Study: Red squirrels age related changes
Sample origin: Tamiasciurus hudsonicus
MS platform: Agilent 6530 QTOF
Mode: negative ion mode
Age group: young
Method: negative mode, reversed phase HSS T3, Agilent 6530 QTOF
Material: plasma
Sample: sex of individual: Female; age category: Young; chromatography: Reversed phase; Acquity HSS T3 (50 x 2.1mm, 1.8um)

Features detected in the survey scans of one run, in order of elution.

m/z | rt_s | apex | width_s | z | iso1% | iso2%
149.918 | 1612 | 1.2e3 | 63 | - | - | -
861.627 | 1613 | 2.3e3 | 8 | - | - | -
233.029 | 1613 | 1.0e3 | 19 | - | - | -
860.628 | 1614 | 3.7e3 | 12 | - | - | -
796.578 | 1614 | 3.1e3 | 6 | 1 | 57 | 32
268.849 | 1614 | 1.3e3 | 89 | - | - | -
203.884 | 1614 | 1.1e3 | 32 | - | - | -
207.925 | 1615 | 1.5e3 | 7 | - | - | -
700.604 | 1615 | 1.0e3 | 6 | - | - | -
173.928 | 1615 | 5.2e3 | 11 | - | - | -
201.888 | 1615 | 1.6e3 | 12 | - | - | -
201.885 | 1617 | 1.3e3 | 3 | - | - | -
249.844 | 1618 | 1.6e3 | 26 | - | - | -
756.589 | 1618 | 1.1e3 | 8 | 1 | 65 | -
184.906 | 1619 | 1.2e3 | 4 | - | - | -
145.032 | 1619 | 1.2e3 | 103 | - | - | -
847.556 | 1620 | 1.0e3 | 10 | - | - | -
860.540 | 1620 | 1.7e3 | 38 | - | - | -
174.881 | 1620 | 1.2e3 | 20 | - | - | -
871.544 | 1621 | 1.2e3 | 33 | - | - | -
284.878 | 1622 | 2.0e3 | 16 | - | - | -
885.554 | 1622 | 1.4e3 | 17 | - | - | -
164.924 | 1622 | 1.9e3 | 13 | - | - | -
833.670 | 1622 | 1.1e3 | 6 | 1 | 64 | -
259.871 | 1623 | 1.5e3 | 31 | - | - | -
226.978 | 1623 | 1.3e3 | 39 | - | - | -
184.909 | 1623 | 1.2e3 | 6 | - | - | -
199.851 | 1624 | 1.3e3 | 32 | - | - | -
278.872 | 1625 | 1.0e3 | 6 | - | - | -
655.508 | 1626 | 1.6e3 | 7 | 1 | 53 | 46
270.851 | 1626 | 1.0e3 | 14 | - | - | -
102.940 | 1626 | 3.1e3 | 5 | - | - | -
155.866 | 1628 | 1.6e3 | 31 | - | - | -
164.921 | 1629 | 1.7e3 | 11 | - | - | -
903.636 | 1630 | 1.7e3 | 9 | - | - | -
218.956 | 1630 | 1.6e3 | 7 | - | - | -
913.662 | 1630 | 4.3e3 | 8 | 1 | 56 | 18
173.958 | 1630 | 2.8e3 | 4 | - | - | -
931.608 | 1630 | 1.7e3 | 9 | 1 | 67 | -
231.932 | 1630 | 1.5e3 | 4 | - | - | -
303.898 | 1630 | 1.3e3 | 18 | - | - | -
352.917 | 1630 | 1.2e3 | 16 | - | - | -
835.646 | 1631 | 3.6e3 | 8 | 1 | 55 | 46
184.909 | 1631 | 1.4e3 | 14 | - | - | -
981.650 | 1631 | 1.8e3 | 8 | 1 | 78 | -
191.861 | 1631 | 1.2e3 | 17 | - | - | -
971.620 | 1631 | 1.1e3 | 10 | - | - | -
402.855 | 1631 | 1.0e3 | 15 | - | - | -
904.636 | 1631 | 1.0e3 | 10 | - | - | -
184.904 | 1632 | 1.3e3 | 6 | - | - | -
207.923 | 1632 | 1.8e3 | 31 | - | - | -
102.942 | 1633 | 3.0e3 | 8 | - | - | -
259.874 | 1633 | 1.1e3 | 4 | - | - | -
956.974 | 1633 | 1.4e3 | 187 | - | - | -
203.885 | 1634 | 9.8e2 | 21 | - | - | -
847.552 | 1637 | 1.1e3 | 10 | - | - | -
218.959 | 1637 | 1.4e3 | 3 | - | - | -
174.880 | 1637 | 1.2e3 | 9 | - | - | -
149.921 | 1637 | 1.0e3 | 8 | - | - | -
231.930 | 1638 | 1.1e3 | 23 | - | - | -
255.233 | 1638 | 1.4e3 | 94 | - | - | -
201.884 | 1639 | 1.4e3 | 12 | - | - | -
910.654 | 1640 | 4.7e3 | 8 | 1 | 58 | 21
900.625 | 1640 | 1.5e3 | 7 | 1 | 45 | 41
978.640 | 1640 | 1.3e3 | 8 | 1 | 66 | -
423.423 | 1640 | 1.1e3 | 7 | 1 | 38 | -
931.566 | 1640 | 1.0e3 | 3 | 1 | 70 | -
259.872 | 1640 | 1.5e3 | 7 | - | - | -
423.420 | 1640 | 1.3e3 | 5 | 1 | 32 | -
199.853 | 1641 | 1.0e3 | 3 | - | - | -
259.873 | 1645 | 1.5e3 | 4 | - | - | -
886.652 | 1647 | 4.3e3 | 9 | 1 | 64 | 29
599.320 | 1647 | 2.3e3 | 35 | - | - | -
954.641 | 1647 | 1.3e3 | 10 | - | - | -
942.630 | 1647 | 1.1e3 | 7 | 1 | 81 | 82
846.664 | 1647 | 1.4e3 | 6 | 1 | 61 | -
942.642 | 1647 | 1.2e3 | 7 | 1 | 71 | -
688.602 | 1648 | 3.6e3 | 7 | 1 | 45 | 37
698.630 | 1648 | 1.9e3 | 7 | - | - | -
184.909 | 1648 | 1.2e3 | 4 | - | - | -
278.873 | 1648 | 1.1e3 | 14 | - | - | -
876.627 | 1648 | 1.0e3 | 10 | - | - | -
164.924 | 1648 | 1.8e3 | 16 | - | - | -
172.871 | 1649 | 9.8e2 | 40 | - | - | -
199.851 | 1649 | 1.3e3 | 11 | - | - | -
270.848 | 1650 | 1.1e3 | 17 | - | - | -
218.956 | 1650 | 1.6e3 | 15 | - | - | -
201.883 | 1652 | 1.2e3 | 6 | - | - | -
102.934 | 1653 | 3.2e3 | 12 | - | - | -
102.954 | 1653 | 2.4e3 | 12 | - | - | -
174.882 | 1653 | 1.2e3 | 5 | - | - | -
755.559 | 1653 | 1.1e3 | 8 | - | - | -
242.943 | 1654 | 1.4e3 | 78 | - | - | -
666.605 | 1654 | 5.5e3 | 7 | 1 | 44 | 15
750.558 | 1654 | 1.1e3 | 8 | 1 | 49 | -
249.844 | 1655 | 1.4e3 | 48 | - | - | -
847.549 | 1655 | 1.1e3 | 34 | - | - | -
145.032 | 1656 | 1.1e3 | 24 | - | - | -
174.877 | 1656 | 1.0e3 | 4 | - | - | -
199.851 | 1658 | 1.2e3 | 23 | - | - | -
184.908 | 1658 | 1.2e3 | 13 | - | - | -
183.856 | 1659 | 1.9e3 | 121 | - | - | -
230.871 | 1660 | 2.7e3 | 43 | - | - | -
283.265 | 1661 | 1.1e3 | 11 | - | - | -
219.835 | 1661 | 9.9e2 | 17 | - | - | -
931.554 | 1662 | 1.3e3 | 33 | 1 | 60 | -
865.574 | 1663 | 1.6e3 | 110 | - | - | -
885.550 | 1663 | 1.7e3 | 100 | - | - | -
201.885 | 1663 | 1.2e3 | 6 | - | - | -
778.565 | 1666 | 4.5e3 | 7 | 1 | 62 | 25
174.882 | 1666 | 1.3e3 | 12 | - | - | -
682.591 | 1667 | 2.3e3 | 7 | 1 | 48 | -
259.872 | 1668 | 1.6e3 | 69 | - | - | -
692.620 | 1668 | 1.2e3 | 8 | 1 | 54 | -
742.541 | 1669 | 1.1e3 | 46 | 1 | 51 | -
145.030 | 1670 | 1.1e3 | 6 | - | - | -
242.944 | 1671 | 1.2e3 | 17 | - | - | -
475.289 | 1671 | 1.6e3 | 32 | - | - | -
138.894 | 1671 | 1.3e3 | 10 | - | - | -
771.635 | 1674 | 1.0e3 | 9 | 1 | 67 | -
583.280 | 1674 | 1.1e3 | 77 | - | - | -
771.642 | 1675 | 1.2e3 | 6 | 1 | 58 | -
184.907 | 1675 | 1.3e3 | 17 | - | - | -
174.878 | 1675 | 1.0e3 | 9 | - | - | -
352.919 | 1676 | 1.2e3 | 6 | - | - | -
164.924 | 1676 | 2.1e3 | 29 | - | - | -
192.927 | 1676 | 1.3e3 | 40 | - | - | -
173.928 | 1677 | 5.6e3 | 74 | - | - | -
207.836 | 1677 | 2.4e3 | 151 | - | - | -
918.655 | 1677 | 1.2e3 | 10 | - | - | -
927.679 | 1677 | 4.2e3 | 9 | - | - | -
207.924 | 1677 | 2.0e3 | 19 | - | - | -
201.890 | 1677 | 1.6e3 | 7 | - | - | -
945.638 | 1677 | 1.5e3 | 10 | - | - | -
101.025 | 1678 | 2.5e3 | 7 | - | - | -
362.946 | 1678 | 1.1e3 | 17 | - | - | -
352.916 | 1678 | 1.1e3 | 15 | - | - | -
849.663 | 1678 | 3.7e3 | 9 | 1 | 50 | 46
231.931 | 1678 | 1.2e3 | 22 | - | - | -
985.637 | 1678 | 1.2e3 | 10 | 1 | 73 | 52
193.856 | 1678 | 1.0e3 | 26 | - | - | -
191.862 | 1678 | 9.9e2 | 49 | - | - | -
995.665 | 1679 | 1.9e3 | 9 | 1 | 63 | 31
917.650 | 1679 | 1.7e3 | 9 | - | - | -
928.682 | 1680 | 2.3e3 | 10 | - | - | -
201.886 | 1680 | 1.8e3 | 20 | - | - | -
197.809 | 1680 | 1.1e3 | 10 | - | - | -
255.234 | 1681 | 1.1e3 | 3 | - | - | -
283.263 | 1681 | 1.0e3 | 40 | - | - | -
203.885 | 1682 | 1.1e3 | 24 | - | - | -
172.871 | 1683 | 9.7e2 | 12 | - | - | -
132.870 | 1685 | 1.6e3 | 60 | - | - | -
278.875 | 1685 | 1.0e3 | 43 | - | - | -
101.024 | 1685 | 2.8e3 | 3 | - | - | -
184.910 | 1686 | 1.5e3 | 33 | - | - | -
164.921 | 1689 | 1.8e3 | 5 | - | - | -
924.671 | 1689 | 9.6e2 | 10 | 1 | 52 | -
145.032 | 1691 | 1.2e3 | 86 | - | - | -
658.591 | 1693 | 3.3e3 | 7 | 1 | 46 | 43
668.619 | 1693 | 1.9e3 | 7 | 1 | 39 | -
238.932 | 1696 | 9.8e2 | 43 | - | - | -
174.880 | 1697 | 1.1e3 | 21 | - | - | -
201.882 | 1699 | 1.2e3 | 5 | - | - | -
233.028 | 1699 | 1.1e3 | 26 | - | - | -
199.850 | 1700 | 1.2e3 | 24 | - | - | -
255.232 | 1700 | 1.1e3 | 55 | - | - | -
900.669 | 1700 | 9.9e2 | 11 | 1 | 67 | -
230.871 | 1701 | 2.4e3 | 104 | - | - | -
712.647 | 1701 | 1.6e3 | 7 | 1 | 52 | -
702.618 | 1702 | 3.0e3 | 8 | 1 | 54 | 54
836.538 | 1705 | 2.9e3 | 72 | - | - | -
218.958 | 1706 | 1.4e3 | 8 | - | - | -
164.923 | 1708 | 1.8e3 | 33 | - | - | -
159.947 | 1709 | 1.2e3 | 48 | - | - | -
680.621 | 1710 | 4.4e3 | 8 | 1 | 46 | -
764.571 | 1710 | 1.0e3 | 6 | 1 | 51 | -
259.875 | 1714 | 1.1e3 | 6 | - | - | -
102.942 | 1717 | 3.2e3 | 5 | - | - | -
284.878 | 1721 | 1.9e3 | 91 | - | - | -
837.542 | 1721 | 1.1e3 | 60 | - | - | -
174.880 | 1721 | 1.1e3 | 14 | - | - | -
191.861 | 1722 | 1.1e3 | 13 | - | - | -
184.909 | 1725 | 1.1e3 | 10 | - | - | -
203.972 | 1725 | 1.0e3 | 27 | - | - | -
193.856 | 1725 | 9.7e2 | 9 | - | - | -
201.885 | 1726 | 1.3e3 | 33 | - | - | -
283.264 | 1726 | 1.1e3 | 88 | - | - | -
384.935 | 1727 | 1.1e3 | 59 | - | - | -
218.959 | 1730 | 1.5e3 | 25 | - | - | -
102.942 | 1730 | 2.6e3 | 4 | - | - | -
174.880 | 1738 | 1.0e3 | 5 | - | - | -
233.031 | 1738 | 1.1e3 | 6 | - | - | -
102.941 | 1739 | 2.6e3 | 4 | - | - | -
259.872 | 1740 | 1.4e3 | 24 | - | - | -
184.908 | 1740 | 1.1e3 | 20 | - | - | -
180.971 | 1741 | 1.1e3 | 5 | - | - | -
164.924 | 1742 | 2.0e3 | 26 | - | - | -
192.928 | 1742 | 1.1e3 | 45 | - | - | -
138.893 | 1746 | 1.3e3 | 4 | - | - | -
255.232 | 1749 | 1.1e3 | 21 | - | - | -
939.690 | 1750 | 1.2e3 | 13 | 1 | 46 | -
203.885 | 1750 | 1.1e3 | 28 | - | - | -
138.895 | 1751 | 1.2e3 | 10 | - | - | -
938.687 | 1751 | 1.8e3 | 12 | - | - | -
201.885 | 1752 | 1.4e3 | 11 | - | - | -
159.947 | 1753 | 1.3e3 | 12 | - | - | -
174.880 | 1754 | 1.2e3 | 24 | - | - | -
768.581 | 1755 | 2.4e3 | 10 | 1 | 65 | 30
249.843 | 1755 | 1.2e3 | 17 | - | - | -
230.869 | 1755 | 1.9e3 | 6 | - | - | -
672.608 | 1755 | 1.3e3 | 8 | - | - | -
162.840 | 1758 | 1.1e3 | 69 | - | - | -
138.897 | 1758 | 1.0e3 | 4 | - | - | -
888.566 | 1759 | 1.0e3 | 3 | - | - | -
160.841 | 1759 | 1.0e3 | 21 | - | - | -
203.972 | 1759 | 9.7e2 | 27 | - | - | -
915.687 | 1760 | 1.3e3 | 11 | 1 | 45 | -
102.944 | 1760 | 2.8e3 | 37 | - | - | -
218.959 | 1761 | 1.5e3 | 24 | - | - | -
914.685 | 1762 | 1.7e3 | 12 | - | - | -
159.948 | 1764 | 1.3e3 | 20 | - | - | -
384.935 | 1765 | 9.8e2 | 21 | - | - | -
138.894 | 1765 | 1.3e3 | 12 | - | - | -
451.452 | 1766 | 1.1e3 | 10 | - | - | -
201.887 | 1766 | 1.4e3 | 9 | - | - | -
909.550 | 1767 | 1.0e3 | 38 | 1 | 53 | 29
174.880 | 1770 | 1.1e3 | 17 | - | - | -
218.957 | 1773 | 1.3e3 | 27 | - | - | -
694.636 | 1774 | 5.9e3 | 9 | 1 | 48 | 14
230.873 | 1775 | 1.5e3 | 4 | - | - | -
778.586 | 1775 | 1.2e3 | 10 | 1 | 58 | -
132.869 | 1777 | 1.6e3 | 21 | - | - | -
164.922 | 1779 | 1.8e3 | 12 | - | - | -
201.885 | 1779 | 1.2e3 | 12 | - | - | -
226.977 | 1784 | 1.2e3 | 8 | - | - | -
201.883 | 1787 | 1.2e3 | 10 | - | - | -
203.971 | 1792 | 1.1e3 | 7 | - | - | -
886.809 | 1792 | 9.8e2 | 4 | 1 | 33 | -
233.026 | 1795 | 9.7e2 | 3 | - | - | -
